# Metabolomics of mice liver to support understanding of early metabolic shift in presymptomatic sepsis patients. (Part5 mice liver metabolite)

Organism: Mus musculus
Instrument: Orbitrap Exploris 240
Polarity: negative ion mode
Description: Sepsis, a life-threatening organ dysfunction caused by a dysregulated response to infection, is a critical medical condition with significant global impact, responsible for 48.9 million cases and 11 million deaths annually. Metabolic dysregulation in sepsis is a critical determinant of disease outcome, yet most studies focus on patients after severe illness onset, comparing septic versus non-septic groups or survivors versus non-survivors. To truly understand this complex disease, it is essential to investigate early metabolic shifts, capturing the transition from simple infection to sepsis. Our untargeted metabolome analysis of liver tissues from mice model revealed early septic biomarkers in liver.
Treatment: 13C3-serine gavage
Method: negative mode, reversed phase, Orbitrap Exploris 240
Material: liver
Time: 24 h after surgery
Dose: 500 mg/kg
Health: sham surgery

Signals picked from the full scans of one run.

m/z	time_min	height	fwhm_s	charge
265.851	5.39	7.1e4	9	-
316.801	5.39	5.1e4	8	-
476.776	5.39	3.8e4	9	-
219.845	5.40	2.5e5	10	-
221.842	5.40	1.8e5	10	-
373.221	5.40	7.9e4	3	-
275.880	5.40	5.0e4	9	-
267.848	5.40	4.3e4	25	-
170.833	5.42	1.4e5	10	-
255.822	5.42	1.1e5	10	-
571.131	5.42	8.4e4	3	-
230.843	5.42	4.3e4	8	-
242.852	5.42	3.9e4	9	-
229.874	5.43	2.6e5	26	-
209.834	5.43	1.1e5	8	-
168.836	5.43	8.5e4	10	-
400.013	5.43	6.0e4	3	-
189.870	5.43	5.7e4	8	-
389.984	5.43	5.6e4	3	-
144.067	5.43	5.5e4	3	-
410.042	5.43	4.7e4	3	-
141.912	5.43	3.9e4	10	-
211.918	5.44	2.7e5	9	-
197.902	5.44	2.2e5	10	-
161.850	5.44	1.5e5	8	-
219.863	5.44	1.3e5	8	-
197.808	5.44	1.3e5	10	-
187.873	5.44	1.0e5	8	-
173.926	5.44	1.0e5	7	-
148.879	5.44	9.9e4	9	-
201.889	5.44	9.3e4	8	-
223.902	5.44	8.7e4	8	-
199.899	5.44	8.5e4	9	-
213.873	5.44	6.9e4	9	-
133.907	5.44	6.5e4	10	-
199.805	5.44	6.3e4	9	-
459.930	5.44	6.2e4	3	-
123.878	5.44	6.1e4	8	-
119.908	5.44	5.6e4	5	-
157.899	5.44	5.4e4	8	-
469.959	5.44	5.0e4	3	-
233.861	5.44	4.3e4	9	-
242.887	5.44	4.1e4	9	-
143.884	5.44	4.1e4	8	-
265.890	5.44	3.9e4	7	-
275.918	5.44	3.8e4	9	-
316.188	5.45	2.2e5	3	-
494.790	5.45	7.9e4	10	1
341.084	5.45	6.5e4	3	-
91.912	5.45	6.1e4	9	-
293.885	5.45	5.6e4	9	-
243.890	5.45	5.0e4	9	-
484.789	5.45	4.3e4	9	-
122.894	5.45	4.1e4	44	-
533.774	5.45	4.0e4	10	-
174.829	5.45	3.6e4	10	-
279.099	5.46	1.8e5	3	-
326.830	5.46	1.6e5	10	-
182.897	5.46	1.0e5	10	-
338.859	5.46	8.5e4	10	-
258.916	5.46	6.7e4	10	-
207.919	5.46	5.5e4	10	-
466.817	5.46	3.8e4	8	-
337.861	5.46	3.7e4	9	-
163.847	5.47	1.4e5	8	-
167.928	5.47	1.3e5	10	-
231.871	5.47	1.1e5	11	-
129.867	5.47	1.0e5	8	-
238.875	5.47	9.2e4	8	-
195.811	5.47	8.0e4	10	-
228.846	5.47	7.2e4	8	-
213.915	5.47	7.2e4	8	-
165.844	5.47	4.5e4	8	-
226.900	5.47	4.4e4	8	-
234.924	5.47	4.1e4	9	-
240.872	5.47	4.0e4	24	-
259.816	5.47	3.7e4	24	-
404.846	5.47	3.7e4	8	-
172.830	5.49	9.1e4	10	-
257.914	5.49	8.3e4	27	-
385.032	5.50	1.7e5	4	-
330.022	5.50	9.3e4	4	-
332.964	5.50	8.5e4	3	-
512.156	5.51	2.0e5	3	-
363.050	5.51	2.0e5	4	-
217.119	5.51	1.9e5	3	-
296.987	5.51	1.7e5	4	-
263.026	5.51	1.7e5	3	-
272.125	5.51	1.5e5	3	-
309.013	5.51	1.3e5	4	-
376.011	5.51	1.3e5	3	-
298.984	5.51	1.2e5	4	-
315.049	5.51	1.1e5	4	-
188.941	5.51	9.0e4	8	-
431.037	5.51	8.9e4	4	-
390.150	5.51	8.6e4	3	-
335.043	5.51	8.6e4	4	-
638.917	5.51	8.2e4	4	1
352.100	5.51	7.7e4	3	-
316.057	5.51	7.6e4	3	-
334.960	5.51	6.8e4	4	-
429.978	5.51	6.7e4	3	-
255.044	5.51	6.6e4	3	-
548.132	5.51	5.9e4	3	-
766.039	5.51	5.8e4	3	-
325.014	5.51	5.7e4	3	-
199.007	5.51	5.3e4	5	-
360.178	5.51	5.3e4	3	-
461.158	5.51	5.2e4	3	-
435.147	5.52	2.7e5	3	-
442.173	5.52	2.4e5	3	-
489.167	5.52	2.3e5	3	-
513.162	5.52	1.6e5	3	-
447.177	5.52	1.5e5	3	-
321.001	5.52	1.5e5	3	-
326.060	5.52	1.4e5	3	-
463.983	5.52	1.4e5	4	1
503.101	5.52	1.3e5	3	-
386.039	5.52	1.3e5	4	-
232.931	5.52	1.3e5	9	1
359.055	5.52	1.2e5	3	-
436.135	5.52	1.2e5	3	-
437.144	5.52	1.1e5	3	-
331.030	5.52	1.1e5	3	-
154.089	5.52	9.7e4	3	-
591.107	5.52	9.5e4	3	-
240.110	5.52	8.4e4	3	-
171.116	5.52	8.2e4	3	-
480.145	5.52	8.0e4	3	-
229.937	5.52	7.7e4	7	-
305.989	5.52	7.5e4	3	-
262.018	5.52	7.2e4	3	-
457.146	5.52	7.2e4	3	-
157.931	5.52	6.0e4	8	-
143.952	5.52	5.9e4	7	-
309.983	5.52	5.9e4	3	-
306.028	5.52	5.6e4	3	-
301.989	5.52	5.3e4	3	-
322.998	5.52	5.1e4	3	-
272.048	5.52	4.8e4	3	-
473.988	5.52	4.7e4	3	-
290.057	5.52	4.6e4	3	-
302.080	5.52	4.4e4	3	-
110.976	5.52	3.8e4	5	-
361.071	5.52	3.7e4	3	-
141.936	5.52	3.7e4	6	-
365.948	5.53	1.4e5	3	-
316.038	5.53	1.1e5	3	-
377.974	5.53	1.1e5	3	-
357.226	5.53	1.1e5	3	-
367.945	5.53	9.2e4	3	-
399.083	5.53	7.6e4	3	-
405.073	5.53	5.5e4	3	-
185.947	5.53	5.2e4	7	-
557.155	5.53	4.3e4	3	-
609.914	5.53	3.8e4	3	-
504.105	5.54	7.7e4	3	-
550.111	5.55	1.6e5	2	-
320.173	5.55	1.5e5	3	-
505.080	5.55	1.4e5	2	-
392.128	5.55	1.1e5	2	-
435.112	5.55	9.1e4	2	-
434.122	5.55	6.3e4	2	-
426.072	5.56	2.4e5	3	-
117.056	5.56	2.1e5	3	-
601.197	5.56	2.0e5	3	-
147.045	5.56	1.7e5	3	-
351.005	5.56	1.4e5	3	-
420.035	5.56	1.3e5	3	-
381.155	5.56	1.1e5	4	-
253.968	5.56	1.0e5	3	-
306.999	5.56	9.7e4	3	-
431.076	5.56	9.0e4	3	-
297.939	5.56	8.8e4	3	-
326.992	5.56	7.2e4	3	-
575.006	5.56	7.1e4	3	-
421.927	5.56	6.6e4	3	-
630.866	5.56	6.5e4	4	1
308.007	5.56	5.6e4	3	-
294.030	5.56	5.4e4	3	-
371.266	5.56	4.9e4	3	-
297.978	5.56	4.8e4	4	-
175.942	5.56	4.7e4	9	-
282.007	5.56	4.5e4	3	-
465.938	5.56	3.9e4	3	-
254.976	5.57	1.9e5	3	-
497.062	5.57	1.8e5	3	-
318.010	5.57	1.8e5	3	-
312.951	5.57	1.8e5	3	-
377.989	5.57	1.6e5	3	-
354.999	5.57	1.6e5	3	1
367.961	5.57	1.6e5	3	-
455.933	5.57	1.2e5	4	-
280.041	5.57	1.2e5	3	-
322.980	5.57	1.1e5	3	-
374.049	5.57	1.1e5	3	-
441.045	5.57	1.0e5	3	-
532.032	5.57	8.3e4	3	-
232.059	5.57	8.3e4	3	-
301.933	5.57	7.4e4	3	-
316.963	5.57	6.7e4	3	-
244.130	5.57	6.3e4	3	-
314.948	5.57	5.7e4	3	-
256.973	5.57	5.6e4	3	-
369.958	5.57	4.8e4	3	-
325.985	5.57	4.7e4	3	-
332.992	5.57	4.6e4	3	-
358.977	5.57	4.3e4	3	-
392.035	5.58	2.1e5	2	1
376.981	5.58	1.7e5	5	-
288.937	5.58	1.4e5	4	-
382.006	5.58	1.3e5	2	-
290.934	5.58	9.9e4	4	-
300.963	5.58	8.9e4	4	-
321.972	5.58	8.5e4	4	-
422.987	5.58	7.7e4	4	-
366.953	5.58	7.4e4	5	-
324.913	5.58	7.1e4	4	-
426.930	5.58	5.1e4	4	-
326.911	5.58	4.8e4	3	-
146.931	5.58	4.4e4	14	-
103.920	5.58	3.8e4	14	-
371.977	5.60	7.4e4	3	-
158.908	5.60	6.5e4	8	-
373.974	5.60	5.0e4	3	-
174.829	5.60	4.3e4	53	-
170.833	5.61	1.6e5	45	-
172.830	5.61	9.2e4	44	-
136.872	5.61	3.9e4	16	-
126.881	5.62	2.9e5	18	-
187.861	5.62	2.0e5	57	-
258.146	5.62	1.7e5	3	-
286.177	5.62	1.1e5	3	-
255.822	5.62	8.8e4	32	-
357.089	5.62	6.5e4	3	-
285.909	5.62	4.6e4	59	-
201.124	5.63	2.0e5	3	-
221.842	5.63	1.8e5	33	-
168.836	5.63	1.0e5	43	-
197.808	5.63	1.0e5	14	-
735.489	5.63	6.6e4	3	1
275.880	5.63	6.0e4	12	-
366.131	5.63	4.4e4	3	-
219.845	5.64	2.6e5	34	-
134.988	5.64	8.3e4	112	-
257.819	5.64	8.1e4	33	-
257.913	5.64	7.9e4	57	-
165.844	5.64	5.3e4	18	-
123.878	5.64	5.2e4	33	-
246.965	5.64	4.3e4	34	-
267.848	5.64	4.3e4	33	-
288.156	5.64	4.1e4	5	-
161.850	5.65	1.3e5	12	-
199.805	5.65	5.2e4	13	-
230.843	5.65	4.4e4	12	-
421.974	5.65	4.4e4	3	-
267.074	5.67	9.6e4	3	-
317.126	5.67	3.9e4	3	-
187.109	5.69	1.3e5	3	-
306.008	5.69	7.2e4	3	-
316.036	5.69	6.0e4	3	-
283.856	5.70	5.3e4	11	-
229.874	5.71	2.9e5	56	-
231.871	5.71	9.7e4	56	-
297.827	5.71	5.7e4	33	-
189.870	5.71	5.6e4	12	-
209.834	5.72	1.1e5	12	-
231.135	5.72	1.0e5	3	-
511.793	5.72	8.5e4	34	-
223.902	5.72	7.3e4	55	-
228.846	5.72	6.6e4	12	-
213.873	5.72	6.3e4	13	-
346.162	5.72	4.9e4	3	-
242.888	5.72	4.8e4	11	-
265.890	5.72	3.8e4	10	-
219.863	5.73	1.1e5	12	-
195.811	5.73	8.6e4	13	-
199.899	5.73	7.1e4	33	-
656.715	5.73	6.6e4	24	1
197.902	5.75	1.7e5	12	-
163.847	5.75	1.4e5	12	-
148.879	5.75	9.1e4	12	-
248.904	5.75	7.3e4	12	-
187.873	5.75	7.3e4	12	-
293.885	5.75	7.2e4	11	-
133.907	5.75	7.1e4	8	-
265.851	5.75	7.0e4	34	-
338.136	5.75	5.5e4	3	-
157.899	5.75	5.3e4	11	-
238.875	5.76	1.0e5	12	-
129.867	5.76	9.7e4	13	-
494.790	5.76	7.8e4	46	1
203.886	5.76	5.9e4	12	-
252.916	5.76	5.0e4	12	-
223.840	5.76	4.2e4	32	-
285.853	5.76	3.8e4	6	-
279.135	5.77	1.1e5	3	-
380.942	5.78	1.5e5	3	-
358.198	5.78	1.0e5	2	-
490.126	5.79	2.7e5	2	-
88.040	5.79	2.6e5	3	-
317.020	5.79	2.6e5	3	-
343.975	5.79	2.4e5	3	-
259.130	5.79	1.7e5	4	-
272.023	5.79	1.7e5	3	-
318.029	5.79	1.5e5	3	-
378.945	5.79	1.3e5	3	-
136.863	5.79	1.2e5	70	-
345.973	5.79	1.2e5	3	-
288.067	5.79	1.0e5	3	-
329.998	5.79	1.0e5	3	-
417.953	5.79	9.4e4	3	-
309.997	5.79	8.8e4	3	-
304.996	5.79	6.5e4	3	-
385.008	5.79	6.4e4	4	-
407.924	5.79	6.3e4	3	-
286.091	5.79	6.3e4	3	-
421.209	5.79	5.9e4	3	-
365.974	5.79	5.7e4	3	-
402.979	5.79	5.5e4	3	-
269.020	5.79	5.4e4	2	-
346.962	5.79	5.4e4	3	-
98.907	5.79	4.9e4	39	-
386.015	5.79	4.8e4	3	-
370.994	5.79	4.1e4	4	-
403.068	5.79	3.8e4	3	-
155.874	5.80	2.7e5	85	-
380.031	5.80	7.6e4	3	-
370.002	5.80	4.9e4	3	-
359.973	5.80	4.4e4	3	-
247.112	5.81	1.9e5	3	-
141.868	5.81	5.3e4	57	-
332.031	5.84	7.3e4	3	-
322.002	5.84	4.9e4	2	-
298.835	5.84	4.1e4	45	-
239.903	5.85	1.8e5	79	-
245.114	5.85	1.1e5	3	-
366.016	5.85	1.1e5	2	-
227.104	5.85	4.8e4	3	-
327.986	5.86	2.0e5	3	-
338.015	5.86	1.1e5	2	-
301.049	5.86	8.2e4	3	-
371.230	5.86	8.2e4	2	-
236.930	5.86	6.8e4	57	-
453.786	5.86	5.4e4	34	-
289.934	5.86	5.0e4	44	-
303.050	5.86	4.9e4	3	-
125.899	5.86	4.8e4	27	-
226.900	5.86	4.7e4	24	-
269.112	5.86	3.9e4	3	-
446.979	5.87	4.5e4	3	-
318.798	5.87	4.1e4	33	-
291.020	5.87	3.6e4	3	-
320.023	5.88	1.4e5	3	-
330.052	5.88	1.3e5	3	-
356.000	5.88	8.1e4	3	-
304.130	5.88	7.5e4	3	-
308.864	5.88	7.1e4	100	-
159.066	5.88	4.7e4	3	-
331.060	5.88	4.2e4	3	-
302.161	5.89	1.0e5	3	-
199.887	5.89	4.1e4	71	-
157.872	5.90	1.7e5	92	-
316.801	5.90	6.8e4	56	-
497.237	5.93	9.5e4	2	-
157.899	5.93	5.6e4	20	-
240.872	5.93	4.7e4	20	-
185.875	5.93	3.8e4	18	-
374.172	5.94	1.9e5	3	1
172.991	5.94	6.5e4	3	-
228.846	5.94	6.4e4	20	-
374.078	5.95	1.4e5	3	-
364.049	5.95	1.3e5	3	-
354.021	5.95	1.0e5	3	-
311.107	5.95	7.7e4	3	-
356.017	5.95	7.7e4	3	-
233.861	5.95	6.8e4	21	-
538.165	5.96	6.4e4	3	-
169.925	5.96	5.6e4	44	-
158.847	5.96	4.2e4	74	-
678.278	5.97	8.7e4	3	1
241.119	5.97	6.8e4	3	-
313.050	5.98	6.0e4	3	-
281.112	5.98	5.2e4	3	-
358.047	5.98	5.1e4	3	-
407.157	6.00	6.9e4	3	-
133.907	6.00	6.4e4	10	-
267.096	6.02	6.3e4	3	-
130.087	6.02	6.3e4	3	-
345.039	6.02	4.1e4	3	-
582.191	6.03	1.4e5	3	-
300.193	6.03	1.2e5	3	-
210.885	6.03	5.3e4	67	-
332.125	6.03	4.9e4	3	-
227.140	6.04	1.7e5	13	1
373.173	6.04	4.2e4	3	-
233.097	6.05	2.2e5	3	-
240.855	6.05	8.5e4	46	-
734.385	6.05	7.7e4	2	-
536.200	6.05	5.9e4	2	-
